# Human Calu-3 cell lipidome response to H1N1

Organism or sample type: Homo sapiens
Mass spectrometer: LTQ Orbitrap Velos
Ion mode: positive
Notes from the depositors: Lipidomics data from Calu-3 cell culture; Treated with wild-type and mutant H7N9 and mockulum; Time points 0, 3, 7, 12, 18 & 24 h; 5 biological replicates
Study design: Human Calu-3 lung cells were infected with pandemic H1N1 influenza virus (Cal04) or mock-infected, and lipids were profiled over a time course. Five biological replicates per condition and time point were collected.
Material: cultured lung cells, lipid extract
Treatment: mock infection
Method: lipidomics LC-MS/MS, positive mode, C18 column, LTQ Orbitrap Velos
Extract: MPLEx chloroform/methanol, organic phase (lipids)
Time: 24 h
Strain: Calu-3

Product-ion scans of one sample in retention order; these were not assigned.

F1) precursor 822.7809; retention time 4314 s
549.3944 : 100 / 523.5361 : 82 / 577.5073 : 75 / 551.5618 : 41 / 805.7721 : 24 / 598.8811 : 11 / 521.5842 : 8 / 804.8976 : 7 / 665.8726 : 7 / 639.5887 : 5

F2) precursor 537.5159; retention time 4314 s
281.2697 : 100 / 263.3081 : 40 / 225.2573 : 33 / 169.0828 : 27 / 141.1465 : 18 / 123.1295 : 17 / 155.1748 : 17 / 183.2134 : 12 / 179.1190 : 7 / 239.2743 : 6

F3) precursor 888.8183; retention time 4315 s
632.5192 : 100 / 604.6224 : 79 / 606.5562 : 55 / 605.6434 : 44 / 870.8339 : 37 / 631.5571 : 37 / 603.6854 : 26 / 530.7284 : 16 / 577.6039 : 15 / 341.2879 : 9

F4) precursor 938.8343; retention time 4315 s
921.8046 : 100 / 655.5760 : 25 / 592.6002 : 21 / 593.5765 : 19 / 654.7104 : 17 / 653.6127 : 16 / 591.7711 : 15 / 627.5491 : 15 / 626.5702 : 13 / 589.6253 : 13

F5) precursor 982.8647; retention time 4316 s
683.5880 : 100 / 685.6031 : 79 / 601.5105 : 63 / 95.0844 : 53 / 109.0998 : 38 / 121.0996 : 32 / 135.1150 : 30 / 265.2491 : 23 / 123.1152 : 22 / 97.1000 : 21

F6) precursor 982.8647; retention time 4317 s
965.9430 : 100 / 683.6036 : 54 / 601.5024 : 25 / 685.6340 : 24 / 603.5392 : 9 / 629.4794 : 8 / 655.6591 : 8 / 947.9971 : 7 / 627.6079 : 6 / 965.1288 : 6

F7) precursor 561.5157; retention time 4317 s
561.5178 : 100 / 97.1000 : 36 / 95.0843 : 29 / 109.0998 : 22 / 111.1153 : 19 / 263.2328 : 14 / 123.1152 : 12 / 245.2226 : 11 / 121.0999 : 10 / 99.1155 : 8

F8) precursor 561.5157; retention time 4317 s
245.2254 : 100 / 307.3500 : 51 / 281.3166 : 44 / 319.3557 : 29 / 135.0882 : 24 / 543.5054 : 23 / 287.2043 : 12 / 289.2568 : 11 / 384.4478 : 10 / 279.3309 : 9

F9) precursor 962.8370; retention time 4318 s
311.2901 : 100 / 100.1109 : 39 / 680.5553 : 22 / 679.5527 : 20 / 97.1004 : 14 / 652.5138 : 14 / 654.5276 : 12 / 657.5905 : 12 / 653.5361 : 12 / 95.0843 : 11

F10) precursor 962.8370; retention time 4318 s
617.6766 : 100 / 945.8049 : 88 / 679.5826 : 87 / 680.6193 : 26 / 651.6315 : 25 / 625.6021 : 24 / 681.5802 : 19 / 653.5537 : 18 / 654.6419 : 15 / 678.8588 : 14

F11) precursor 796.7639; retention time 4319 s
737.3203 : 100 / 183.9995 : 78 / 778.7091 : 76 / 777.6993 : 51 / 678.4753 : 36 / 495.1780 : 31 / 150.1990 : 27 / 616.7292 : 25 / 719.5421 : 22 / 780.1163 : 18

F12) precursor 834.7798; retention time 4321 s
834.7731 : 100 / 184.0462 : 63 / 298.2249 : 57 / 635.5269 : 45 / 521.9351 : 42 / 640.5247 : 42 / 492.4506 : 37 / 566.6969 : 34 / 816.3446 : 34 / 532.0338 : 28

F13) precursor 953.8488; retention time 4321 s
952.1367 : 100 / 869.7291 : 71 / 839.6202 : 66 / 574.6113 : 62 / 784.2854 : 61 / 614.6136 : 56 / 464.4391 : 50 / 495.2977 : 49 / 893.7815 : 49 / 864.1774 : 36

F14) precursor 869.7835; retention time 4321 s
315.2637 : 100 / 203.1764 : 41 / 95.0844 : 28 / 217.1920 : 28 / 184.0705 : 27 / 133.0993 : 24 / 297.2533 : 23 / 109.0997 : 19 / 121.0995 : 19 / 119.0840 : 18

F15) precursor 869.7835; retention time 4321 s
537.5055 : 100 / 613.5369 : 93 / 851.7891 : 36 / 627.5040 : 36 / 629.6316 : 26 / 315.2201 : 13 / 587.5823 : 11 / 599.5610 : 7 / 757.6801 : 6 / 641.6779 : 6

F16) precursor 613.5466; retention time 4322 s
613.5537 : 100 / 97.0999 : 59 / 95.0843 : 45 / 315.2643 : 45 / 135.1152 : 39 / 121.0995 : 36 / 297.2533 : 34 / 109.0998 : 34 / 93.0687 : 31 / 105.0686 : 31

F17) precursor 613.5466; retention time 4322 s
297.2155 : 100 / 371.2763 : 77 / 373.2280 : 53 / 315.2691 : 37 / 281.2076 : 31 / 263.2420 : 28 / 389.3738 : 25 / 235.1153 : 25 / 171.1755 : 22 / 331.3897 : 21

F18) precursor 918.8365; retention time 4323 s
620.5604 : 100 / 592.5291 : 56 / 646.5753 : 48 / 95.0844 : 48 / 619.5571 : 47 / 606.5447 : 44 / 109.0998 : 32 / 618.5449 : 28 / 591.5240 : 28 / 578.5147 : 27

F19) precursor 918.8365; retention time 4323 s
620.6520 : 100 / 592.5597 : 71 / 902.9385 : 64 / 606.6127 : 61 / 591.5667 : 55 / 646.6940 : 39 / 619.6033 : 38 / 618.6378 : 36 / 605.6378 : 35 / 578.5391 : 28

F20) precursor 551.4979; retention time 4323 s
551.4939 : 100 / 95.0844 : 85 / 109.0998 : 59 / 123.1152 : 31 / 239.2334 : 30 / 97.1000 : 27 / 137.1306 : 18 / 111.1154 : 10 / 221.2224 : 8 / 495.2596 : 8

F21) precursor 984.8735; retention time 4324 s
685.5967 : 100 / 95.0843 : 87 / 109.0999 : 61 / 121.0995 : 52 / 687.6110 : 50 / 684.5903 : 50 / 135.1148 : 42 / 97.1000 : 36 / 601.5041 : 35 / 123.1153 : 29

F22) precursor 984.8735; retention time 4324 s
967.9923 : 100 / 685.6904 : 20 / 684.6912 : 17 / 967.0195 : 17 / 949.9547 : 10 / 601.6244 : 8 / 600.5842 : 8 / 603.6501 : 7 / 687.6837 : 7 / 683.7367 : 7

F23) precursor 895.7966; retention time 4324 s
315.2640 : 100 / 203.1765 : 47 / 95.0845 : 36 / 217.1922 : 31 / 133.0994 : 27 / 297.2542 : 27 / 109.0999 : 26 / 121.0996 : 26 / 119.0841 : 21 / 97.1001 : 18

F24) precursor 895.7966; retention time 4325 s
563.5938 : 100 / 613.5928 : 52 / 653.6176 : 36 / 655.6140 : 30 / 877.8550 : 21 / 639.5900 : 21 / 315.2444 : 17 / 565.6027 : 12 / 627.6813 : 6 / 297.2967 : 5

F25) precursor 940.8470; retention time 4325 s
922.9265 : 100 / 658.6880 : 59 / 656.6203 : 58 / 684.6671 : 51 / 923.9979 : 48 / 659.6388 : 34 / 657.7035 : 32 / 683.7605 : 23 / 655.6965 : 21 / 613.6970 : 16

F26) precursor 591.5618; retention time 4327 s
97.1000 : 100 / 95.0844 : 65 / 111.1155 : 48 / 109.0999 : 47 / 135.1150 : 26 / 123.1153 : 25 / 121.0996 : 25 / 98.1034 : 17 / 149.1304 : 12 / 265.2488 : 11

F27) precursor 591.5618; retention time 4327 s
308.2632 : 100 / 307.2351 : 97 / 309.2713 : 42 / 265.3273 : 41 / 289.3163 : 40 / 279.2281 : 36 / 290.2650 : 36 / 335.3351 : 36 / 323.3285 : 30 / 291.2768 : 27

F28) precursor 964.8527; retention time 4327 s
947.8149 : 100 / 679.6249 : 12 / 617.7164 : 10 / 599.6399 : 7 / 651.5396 : 7 / 637.7727 : 6 / 618.8704 : 6 / 652.6288 : 6 / 681.6704 : 6 / 624.5945 : 5

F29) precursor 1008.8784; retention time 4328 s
991.9119 : 100 / 709.5986 : 21 / 662.6428 : 15 / 659.6279 : 13 / 681.6456 : 12 / 991.0005 : 9 / 653.5809 : 8 / 685.6158 : 8 / 711.6453 : 8 / 661.6377 : 7

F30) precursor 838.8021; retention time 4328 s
184.0705 : 100 / 426.2701 : 19 / 261.3218 : 17 / 426.1846 : 17 / 373.3666 : 16 / 428.0247 : 15 / 106.8963 : 15 / 111.9297 : 14 / 727.1214 : 14 / 91.9070 : 14

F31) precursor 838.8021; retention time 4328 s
779.3805 : 100 / 820.8524 : 87 / 810.8650 : 63 / 821.9525 : 39 / 538.6481 : 36 / 515.3304 : 32 / 549.7061 : 24 / 583.5612 : 21 / 766.9119 : 20 / 311.3581 : 20

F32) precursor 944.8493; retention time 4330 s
646.5747 : 100 / 645.5717 : 42 / 618.5446 : 40 / 632.5602 : 39 / 95.0843 : 37 / 109.0997 : 27 / 604.5298 : 26 / 135.1149 : 21 / 617.5413 : 21 / 121.0994 : 21

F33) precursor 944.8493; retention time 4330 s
646.6538 : 100 / 928.8905 : 71 / 618.5754 : 47 / 645.6603 : 42 / 632.6102 : 40 / 604.5745 : 26 / 617.5864 : 22 / 631.6379 : 20 / 660.6598 : 18 / 644.7015 : 16

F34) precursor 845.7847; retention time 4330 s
184.0707 : 100 / 97.1000 : 92 / 257.2440 : 51 / 111.1155 : 49 / 95.0844 : 43 / 109.0999 : 27 / 121.0996 : 18 / 135.1149 : 18 / 265.2491 : 17 / 123.1154 : 15

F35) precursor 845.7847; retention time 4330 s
589.5770 : 100 / 563.5376 : 74 / 577.5034 : 19 / 321.2412 : 7 / 603.5932 : 5

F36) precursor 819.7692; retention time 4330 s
257.2437 : 100 / 97.0999 : 37 / 184.0706 : 26 / 111.1153 : 18 / 563.5308 : 13 / 95.0843 : 10 / 313.2688 : 7 / 551.4971 : 7 / 109.1000 : 6 / 125.1314 : 6

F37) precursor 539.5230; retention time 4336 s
283.2052 : 100 / 282.2433 : 94 / 155.1279 : 84 / 142.0206 : 76 / 264.2640 : 66 / 170.1299 : 59 / 508.4336 : 44 / 137.0514 : 37 / 522.4656 : 34 / 298.2491 : 33

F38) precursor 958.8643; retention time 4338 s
659.5872 : 100 / 631.5564 : 54 / 603.5254 : 35 / 95.0843 : 27 / 265.2488 : 21 / 109.0998 : 18 / 121.0995 : 15 / 97.1000 : 15 / 135.1149 : 14 / 577.5103 : 12

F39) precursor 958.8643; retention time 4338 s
659.6565 : 100 / 631.5907 : 62 / 941.9629 : 34 / 603.5703 : 33 / 577.6060 : 11 / 685.6183 : 9 / 687.7067 : 8 / 575.6713 : 5 / 605.6677 : 4 / 923.8370 : 4

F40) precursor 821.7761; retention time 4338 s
564.5836 : 100 / 565.5829 : 81 / 563.5947 : 37 / 539.4861 : 13 / 553.5170 : 12 / 537.6163 : 8 / 552.6991 : 7 / 538.4707 : 5 / 566.7296 : 5 / 536.5774 : 5

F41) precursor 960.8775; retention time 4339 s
661.5935 : 100 / 660.5895 : 90 / 632.5590 : 45 / 633.5617 : 43 / 95.0843 : 42 / 604.5294 : 36 / 605.5306 : 36 / 109.0997 : 28 / 97.0998 : 26 / 265.2491 : 24

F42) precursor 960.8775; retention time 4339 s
661.6089 : 100 / 944.0328 : 87 / 604.6736 : 77 / 660.6364 : 73 / 632.6077 : 71 / 633.6737 : 48 / 659.8805 : 37 / 942.9624 : 29 / 605.7487 : 22 / 659.0961 : 19

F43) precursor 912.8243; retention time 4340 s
656.6671 : 100 / 657.5452 : 69 / 630.6131 : 61 / 655.4929 : 51 / 600.6797 : 36 / 628.7158 : 30 / 738.3170 : 25 / 852.5674 : 23 / 895.0316 : 23 / 671.6202 : 23

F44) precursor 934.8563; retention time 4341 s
635.5783 : 100 / 634.5751 : 91 / 661.5932 : 88 / 607.5483 : 84 / 606.5440 : 83 / 95.0843 : 62 / 578.5139 : 62 / 660.5906 : 60 / 633.5660 : 55 / 579.5169 : 50

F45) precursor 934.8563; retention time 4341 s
635.6246 : 100 / 634.6248 : 92 / 607.5934 : 87 / 917.8907 : 85 / 606.5948 : 84 / 633.6486 : 74 / 661.6813 : 69 / 660.6808 : 62 / 578.5436 : 56 / 579.5612 : 50

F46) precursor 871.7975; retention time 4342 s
184.0705 : 100 / 97.0999 : 26 / 95.0843 : 18 / 109.0998 : 17 / 111.1153 : 16 / 871.7930 : 15 / 185.0741 : 11 / 123.1152 : 7 / 135.1149 : 7 / 121.0994 : 7

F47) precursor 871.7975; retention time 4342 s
589.5438 : 100 / 615.5795 : 72 / 629.5850 : 32 / 853.7794 : 28 / 601.5474 : 22 / 603.6500 : 19 / 591.5464 : 11 / 587.5773 : 11 / 563.6752 : 10 / 561.6196 : 8

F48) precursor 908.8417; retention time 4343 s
184.0705 : 100 / 607.5490 : 41 / 635.5781 : 41 / 606.5444 : 33 / 634.5754 : 26 / 609.5630 : 23 / 608.5601 : 19 / 95.0844 : 19 / 579.5191 : 16 / 580.5291 : 16

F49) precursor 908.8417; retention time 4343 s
607.5900 : 100 / 606.5952 : 74 / 635.6229 : 55 / 608.6114 : 40 / 634.6489 : 35 / 579.5521 : 35 / 609.5889 : 34 / 580.5730 : 31 / 581.5541 : 29 / 578.5898 : 28

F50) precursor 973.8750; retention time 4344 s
942.2294 : 100 / 617.5095 : 63 / 602.6890 : 59 / 731.6693 : 50 / 700.8602 : 44 / 406.3201 : 42 / 954.9281 : 41 / 603.5458 : 37 / 946.9139 : 33 / 623.2865 : 30

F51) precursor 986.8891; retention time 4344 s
95.0843 : 100 / 109.0998 : 63 / 121.0995 : 49 / 135.1149 : 41 / 97.0999 : 36 / 123.1152 : 27 / 93.0687 : 22 / 687.6124 : 21 / 149.1303 : 21 / 110.1033 : 19

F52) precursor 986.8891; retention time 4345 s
687.6346 : 100 / 969.9056 : 93 / 686.6714 : 78 / 604.5397 : 42 / 605.5464 : 34 / 603.5751 : 27 / 685.6232 : 21 / 602.6687 : 13 / 688.6546 : 13 / 968.8970 : 12

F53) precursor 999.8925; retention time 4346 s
982.0656 : 100 / 981.3251 : 95 / 963.1536 : 80 / 677.6559 : 48 / 939.9886 : 42 / 716.2308 : 42 / 607.5742 : 41 / 731.6949 : 41 / 809.5796 : 40 / 920.2196 : 39

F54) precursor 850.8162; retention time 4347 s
578.5377 : 100 / 552.6591 : 61 / 577.6667 : 40 / 551.5083 : 19 / 571.2200 : 18 / 834.3295 : 14 / 549.5779 : 13 / 589.7366 : 11 / 319.3583 : 10 / 623.7748 : 9

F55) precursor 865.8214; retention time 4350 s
592.5777 : 100 / 566.5703 : 78 / 591.6057 : 78 / 847.7474 : 76 / 578.5139 : 65 / 577.5602 : 65 / 848.8796 : 58 / 594.6485 : 34 / 565.6250 : 31 / 564.4997 : 29

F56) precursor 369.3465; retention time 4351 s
369.3467 : 100 / 147.1149 : 60 / 161.1303 : 52 / 135.1150 : 41 / 109.0998 : 37 / 95.0844 : 32 / 149.1304 : 24 / 175.1456 : 23 / 215.1762 : 19 / 259.2386 : 18

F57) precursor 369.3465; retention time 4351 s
243.1497 : 100 / 233.1522 : 73 / 161.1046 : 55 / 257.1814 : 54 / 203.2429 : 50 / 259.1886 : 50 / 287.3495 : 47 / 215.0905 : 45 / 147.1102 : 43 / 273.2751 : 41

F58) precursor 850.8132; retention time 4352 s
577.5975 : 100 / 551.5984 : 58 / 549.5437 : 13 / 833.9131 : 9 / 579.5103 : 6 / 605.6185 : 6 / 833.1461 : 4 / 550.5880 : 4 / 521.6499 : 4 / 183.9238 : 3

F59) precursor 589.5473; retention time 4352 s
97.1000 : 100 / 111.1153 : 46 / 95.0844 : 43 / 109.0999 : 27 / 123.1152 : 23 / 121.0996 : 19 / 589.5549 : 19 / 135.1148 : 16 / 263.2349 : 9 / 125.1307 : 8

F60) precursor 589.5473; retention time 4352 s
307.3730 : 100 / 273.3347 : 57 / 245.1654 : 43 / 253.2367 : 40 / 263.2581 : 30 / 165.1513 : 28 / 319.2622 : 25 / 163.1932 : 23 / 205.2505 : 16 / 251.2948 : 16

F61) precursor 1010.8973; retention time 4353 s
711.6193 : 100 / 713.6346 : 86 / 95.0844 : 82 / 601.5107 : 65 / 109.0998 : 53 / 121.0996 : 42 / 135.1150 : 42 / 123.1153 : 34 / 265.2491 : 31 / 97.1000 : 29

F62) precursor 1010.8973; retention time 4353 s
993.9585 : 100 / 711.6882 : 46 / 713.7014 : 25 / 601.6489 : 21 / 687.7684 : 12 / 683.6709 : 10 / 685.7312 : 10 / 975.9648 : 10 / 629.7295 : 10 / 627.6851 : 9

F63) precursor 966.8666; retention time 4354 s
949.8524 : 100 / 683.5985 : 69 / 709.7130 : 39 / 685.1104 : 36 / 655.6422 : 36 / 571.5604 : 32 / 681.6566 : 31 / 598.4004 : 27 / 682.7571 : 26 / 949.1591 : 25

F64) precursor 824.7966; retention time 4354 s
551.5724 : 100 / 765.7260 : 31 / 805.2274 : 23 / 807.1606 : 20 / 807.8807 : 18 / 524.3129 : 17 / 781.6498 : 17 / 579.7266 : 16 / 523.5722 : 16 / 578.6691 : 16

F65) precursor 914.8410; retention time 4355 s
897.8865 : 100 / 563.6432 : 16 / 565.7192 : 16 / 627.4878 : 12 / 641.8047 : 10 / 630.7621 : 7 / 603.7525 : 4 / 879.8729 : 4 / 657.5900 : 4 / 631.7607 : 4

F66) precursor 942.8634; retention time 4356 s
95.0844 : 100 / 109.0997 : 77 / 97.1000 : 65 / 121.0993 : 46 / 123.1155 : 42 / 184.0707 : 34 / 149.1302 : 33 / 630.5757 : 31 / 135.1141 : 29 / 612.5858 : 29

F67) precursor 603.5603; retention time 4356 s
97.1000 : 100 / 95.0844 : 94 / 109.0998 : 59 / 135.1150 : 56 / 111.1154 : 51 / 121.0996 : 48 / 265.2489 : 37 / 149.1304 : 27 / 123.1152 : 27 / 107.0841 : 22

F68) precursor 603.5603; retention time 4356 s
265.2420 : 100 / 321.2652 : 67 / 247.1750 : 33 / 307.2699 : 30 / 303.2892 : 22 / 529.5150 : 21 / 289.2791 : 20 / 313.3026 : 16 / 339.3340 : 15 / 135.1355 : 12

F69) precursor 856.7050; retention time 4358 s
184.0075 : 100 / 838.8634 : 5 / 574.6669 : 4 / 592.5676 : 4 / 847.9230 : 4

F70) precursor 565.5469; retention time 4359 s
281.2613 : 100 / 309.3565 : 71 / 239.2427 : 57 / 297.3474 : 47 / 253.2446 : 46 / 225.1472 : 27 / 291.3105 : 27 / 183.2162 : 27 / 127.1669 : 22 / 325.3730 : 17

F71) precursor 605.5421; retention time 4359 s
605.5407 : 100 / 95.0843 : 50 / 109.0997 : 35 / 97.0999 : 30 / 121.0995 : 19 / 135.1149 : 18 / 123.1152 : 18 / 111.1153 : 16 / 265.2488 : 13 / 149.1303 : 10

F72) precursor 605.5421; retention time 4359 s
265.3261 : 100 / 531.5972 : 49 / 239.2523 : 38 / 321.2285 : 30 / 267.3041 : 28 / 323.3879 : 20 / 275.3295 : 19 / 137.0810 : 18 / 135.1123 : 16 / 247.2650 : 14

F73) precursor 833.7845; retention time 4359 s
184.0706 : 100 / 185.0740 : 28 / 186.0748 : 17 / 257.2437 : 6 / 97.0999 : 5

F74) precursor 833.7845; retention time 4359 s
577.5659 : 100 / 563.6019 : 27 / 551.5439 : 25 / 565.5378 : 12 / 537.4211 : 9 / 591.6656 : 9 / 549.6200 : 5 / 578.2827 : 5

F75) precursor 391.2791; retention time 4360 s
213.1743 : 100 / 180.2103 : 93 / 350.2826 : 64 / 162.2025 : 48 / 373.4433 : 47 / 241.2099 : 41

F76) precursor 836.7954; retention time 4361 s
332.9677 : 100 / 725.5942 : 91 / 819.4589 : 69 / 593.7451 : 62 / 578.5823 : 54 / 796.8002 : 54 / 754.1785 : 49 / 812.9266 : 47 / 739.6207 : 41 / 777.1720 : 40

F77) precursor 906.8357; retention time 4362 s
184.0706 : 100 / 607.5553 : 57 / 605.5410 : 48 / 633.5720 : 46 / 577.5099 : 30 / 95.0844 : 20 / 635.5861 : 17 / 109.0997 : 17 / 579.5245 : 16 / 521.4479 : 16

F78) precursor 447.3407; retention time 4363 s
289.1211 : 100 / 141.0806 : 49 / 429.3492 : 42 / 430.8366 : 30 / 307.1976 : 21 / 389.2791 : 7 / 335.0719 : 6 / 218.1637 : 5 / 401.3677 : 5 / 437.0320 : 4

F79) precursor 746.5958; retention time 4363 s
184.0004 : 100 / 605.4753 : 7 / 728.7476 : 4 / 729.6869 : 4 / 727.6796 : 3

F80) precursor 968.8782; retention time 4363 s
95.0845 : 100 / 184.0707 : 59 / 109.0997 : 47 / 600.4953 : 39 / 123.1157 : 36 / 97.1000 : 35 / 289.2488 : 34 / 315.2621 : 29 / 244.8181 : 28 / 173.9554 : 28

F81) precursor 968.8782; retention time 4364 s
951.9293 : 100 / 951.0564 : 24 / 950.1505 : 14 / 641.7123 : 12 / 621.6788 : 11 / 711.7299 : 9 / 599.5349 : 9 / 686.8734 : 9 / 600.4093 : 6 / 685.7515 : 5

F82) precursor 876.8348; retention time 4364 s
577.5103 : 100 / 603.5249 : 43 / 265.2484 : 18 / 95.0844 : 15 / 109.0998 : 10 / 247.2391 : 7 / 135.1148 : 7 / 97.0999 : 7 / 184.0705 : 6 / 239.2337 : 5

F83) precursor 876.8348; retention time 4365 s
620.7294 : 100 / 618.6738 : 74 / 593.6533 : 68 / 592.8121 : 62 / 603.5983 : 56 / 577.6637 : 46 / 619.7184 : 43 / 565.7992 : 41 / 594.5002 : 37 / 350.2254 : 31

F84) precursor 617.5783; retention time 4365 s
97.0999 : 100 / 111.1153 : 50 / 95.0843 : 27 / 109.0998 : 20 / 125.1307 : 11 / 123.1151 : 10 / 135.1150 : 9 / 121.0996 : 9 / 617.5848 : 7 / 149.1304 : 6

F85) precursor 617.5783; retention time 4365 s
307.3195 : 100 / 335.3336 : 78 / 317.3439 : 33 / 219.2251 : 18 / 149.1783 : 17 / 191.2070 : 16 / 177.1929 : 14 / 135.0862 : 14 / 165.1648 : 13 / 363.3281 : 13

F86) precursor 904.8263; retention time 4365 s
606.5438 : 100 / 605.5405 : 50 / 578.5134 : 45 / 184.0706 : 37 / 604.5284 : 36 / 632.5609 : 31 / 95.0844 : 31 / 265.2491 : 25 / 603.5250 : 21 / 577.5094 : 21

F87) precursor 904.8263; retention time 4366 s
604.5184 : 100 / 606.5288 : 80 / 561.6996 : 53 / 605.6758 : 43 / 632.7311 : 29 / 623.5966 : 26 / 578.5938 : 25 / 579.6990 : 24 / 791.5377 : 22 / 603.6216 : 21

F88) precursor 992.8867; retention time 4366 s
975.9772 : 100 / 709.7494 : 64 / 681.8862 : 37 / 974.1951 : 35 / 975.2052 : 31 / 623.6646 : 27 / 625.7936 : 26 / 981.8724 : 25 / 710.7445 : 23 / 503.3238 : 22

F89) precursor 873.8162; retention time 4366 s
184.0706 : 100 / 97.0999 : 24 / 95.0844 : 14 / 111.1154 : 11 / 185.0741 : 11 / 109.0998 : 9 / 257.2437 : 7 / 121.0996 : 6 / 135.1149 : 6 / 123.1150 : 6

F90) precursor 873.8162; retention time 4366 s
617.6249 : 100 / 591.5653 : 50 / 563.5454 : 48 / 605.5801 : 12 / 589.6506 : 11 / 631.6154 : 10 / 619.6979 : 7 / 577.4500 : 7 / 645.7300 : 5 / 855.8846 : 4

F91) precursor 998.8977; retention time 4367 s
699.6180 : 100 / 701.6340 : 59 / 95.0844 : 54 / 601.5109 : 42 / 109.0998 : 38 / 685.6030 : 36 / 135.1149 : 29 / 713.6345 : 27 / 97.1000 : 27 / 265.2487 : 27

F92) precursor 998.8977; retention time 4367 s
998.9031 : 100 / 980.0424 : 6 / 982.0037 : 5 / 980.9128 : 4 / 716.7218 : 4 / 699.7417 : 4 / 667.7001 : 4 / 715.7484 : 3 / 685.6512 : 2 / 659.6123 : 2

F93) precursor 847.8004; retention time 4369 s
184.0707 : 100 / 285.2748 : 88 / 257.2440 : 72 / 97.0998 : 61 / 111.1151 : 37 / 95.0843 : 18 / 185.0737 : 16 / 229.2130 : 14 / 123.1158 : 11 / 109.1003 : 10

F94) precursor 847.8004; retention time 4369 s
591.6750 : 100 / 563.5857 : 47 / 565.7120 : 20 / 537.6121 : 14 / 619.6631 : 7 / 285.3364 : 5 / 579.5020 : 5 / 829.9556 : 5 / 523.6206 : 4 / 605.7966 : 3

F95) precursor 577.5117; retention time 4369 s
95.0843 : 100 / 109.0997 : 58 / 97.0999 : 35 / 121.0995 : 33 / 135.1148 : 28 / 123.1151 : 21 / 93.0687 : 18 / 107.0841 : 16 / 111.1151 : 12 / 149.1304 : 11

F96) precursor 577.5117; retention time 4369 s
265.1783 : 100 / 239.2406 : 59 / 321.3232 : 25 / 247.2636 : 24 / 135.1486 : 17 / 313.3475 : 13 / 266.2570 : 8 / 163.2026 : 7 / 503.4680 : 7 / 151.0558 : 5

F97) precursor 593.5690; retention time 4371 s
97.0999 : 100 / 111.1155 : 54 / 95.0844 : 52 / 593.5723 : 35 / 109.0999 : 30 / 98.1033 : 25 / 112.1188 : 18 / 121.0996 : 16 / 96.0880 : 14 / 123.1154 : 13

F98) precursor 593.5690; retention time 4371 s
593.5641 : 100 / 310.2872 : 43 / 254.2099 : 42 / 292.3548 : 33 / 291.2330 : 31 / 309.3099 : 28 / 264.2739 : 27 / 290.2793 : 22 / 251.2179 : 21 / 265.1822 : 20

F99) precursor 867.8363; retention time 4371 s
849.9315 : 100 / 594.7610 : 84 / 593.6925 : 81 / 568.6893 : 67 / 807.7108 : 66 / 755.7805 : 58 / 565.3865 : 53 / 580.1783 : 48 / 611.6420 : 47 / 850.7963 : 45

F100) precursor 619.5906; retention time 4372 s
97.0999 : 100 / 111.1153 : 47 / 95.0844 : 37 / 109.0998 : 24 / 121.0994 : 12 / 98.1032 : 11 / 123.1151 : 11 / 135.1148 : 10 / 125.1305 : 10 / 619.5986 : 8

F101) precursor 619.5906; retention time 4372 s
337.4078 : 100 / 281.2356 : 48 / 225.2369 : 47 / 247.2713 : 44 / 391.4359 : 43 / 293.3647 : 40 / 353.4169 : 39 / 349.3342 : 36 / 163.1284 : 34 / 291.3387 : 33

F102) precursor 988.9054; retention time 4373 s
689.6255 : 100 / 688.6217 : 79 / 604.5289 : 42 / 605.5323 : 39 / 95.0843 : 31 / 687.6166 : 22 / 109.0997 : 21 / 97.1000 : 20 / 265.2487 : 18 / 266.2526 : 17

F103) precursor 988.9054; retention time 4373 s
688.6260 : 100 / 689.6538 : 89 / 971.9064 : 56 / 604.5642 : 42 / 605.5674 : 34 / 687.6862 : 34 / 971.0334 : 28 / 603.6364 : 23 / 578.5869 : 17 / 715.7412 : 13

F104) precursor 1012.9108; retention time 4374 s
713.6348 : 100 / 603.5262 : 56 / 95.0844 : 25 / 265.2491 : 23 / 109.0999 : 19 / 685.6035 : 17 / 121.0996 : 17 / 631.5571 : 16 / 135.1151 : 16 / 97.1000 : 12

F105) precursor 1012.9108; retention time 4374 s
713.6763 : 100 / 603.6516 : 47 / 995.9606 : 46 / 631.7119 : 17 / 685.6298 : 12 / 690.7275 : 6 / 978.0027 : 5 / 691.6815 : 5 / 715.7629 : 4 / 629.7011 : 4

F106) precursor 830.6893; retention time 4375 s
184.0211 : 100

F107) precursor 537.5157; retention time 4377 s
281.1992 : 100 / 225.2231 : 59 / 263.2554 : 42 / 297.3277 : 33 / 155.0888 : 27 / 169.0892 : 25 / 127.0041 : 18 / 141.1343 : 18 / 239.3035 : 15 / 99.1299 : 10

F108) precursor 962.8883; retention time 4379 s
663.6101 : 100 / 689.6259 : 90 / 662.6079 : 82 / 578.5135 : 82 / 579.5168 : 64 / 688.6221 : 59 / 95.0844 : 43 / 109.0998 : 34 / 661.5990 : 33 / 577.5096 : 32

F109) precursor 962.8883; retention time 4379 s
662.6765 : 100 / 663.6830 : 94 / 578.5660 : 86 / 689.6884 : 82 / 579.5765 : 81 / 945.9327 : 71 / 688.6610 : 59 / 661.6709 : 43 / 577.5920 : 41 / 606.6737 : 18

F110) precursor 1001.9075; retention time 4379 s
959.2380 : 100 / 673.8488 : 80 / 671.9219 : 76 / 617.8416 : 75 / 330.2043 : 70 / 442.4778 : 70 / 748.7975 : 57 / 539.6720 : 54 / 983.9315 : 48 / 720.8184 : 48

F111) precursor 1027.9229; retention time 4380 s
1010.0223 : 100 / 1009.1270 : 38 / 997.8301 : 30 / 990.9921 : 22 / 968.2019 : 17 / 786.2419 : 16 / 967.3932 : 15 / 915.1843 : 14 / 770.4775 : 13 / 989.9963 : 13

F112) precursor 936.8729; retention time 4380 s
663.6851 : 100 / 662.6681 : 80 / 637.6399 : 69 / 636.6053 : 68 / 635.7019 : 57 / 578.5876 : 52 / 579.5864 : 49 / 634.6403 : 46 / 607.5900 : 40 / 606.6317 : 39

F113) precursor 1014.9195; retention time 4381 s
715.6414 : 100 / 714.6377 : 73 / 95.0844 : 54 / 603.5206 : 35 / 109.0999 : 33 / 604.5287 : 33 / 717.6583 : 31 / 605.5325 : 24 / 121.0994 : 22 / 135.1151 : 22

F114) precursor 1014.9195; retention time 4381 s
997.9647 : 100 / 715.7020 : 69 / 714.6936 : 67 / 996.9594 : 38 / 603.5853 : 26 / 713.7031 : 26 / 716.7351 : 24 / 604.6289 : 23 / 605.6083 : 21 / 602.5554 : 18

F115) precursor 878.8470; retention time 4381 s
184.0704 : 100 / 605.5403 : 44 / 577.5099 : 41 / 579.5233 : 39 / 578.5137 : 17 / 95.0845 : 14 / 109.0996 : 12 / 551.4943 : 10 / 265.2499 : 7 / 239.2336 : 7

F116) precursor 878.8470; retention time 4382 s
579.5834 : 100 / 577.5377 : 86 / 605.6754 : 57 / 861.9587 : 30 / 578.6957 : 30 / 551.6394 : 26 / 184.1166 : 12 / 819.6183 : 12 / 843.7255 : 12 / 805.5201 : 12

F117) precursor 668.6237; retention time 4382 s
311.2932 : 100 / 283.2599 : 70 / 358.7445 : 60 / 548.2808 : 58 / 105.8933 : 48 / 425.3787 : 46 / 252.0290 : 44 / 389.8275 : 44 / 599.1821 : 44 / 141.1552 : 42

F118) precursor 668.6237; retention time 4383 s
664.3209 : 100 / 650.5576 : 72 / 305.0224 : 59 / 311.3401 : 56 / 211.1160 : 49 / 651.5626 : 41 / 513.7386 : 36 / 601.6478 : 36 / 624.5814 : 33 / 143.0385 : 28
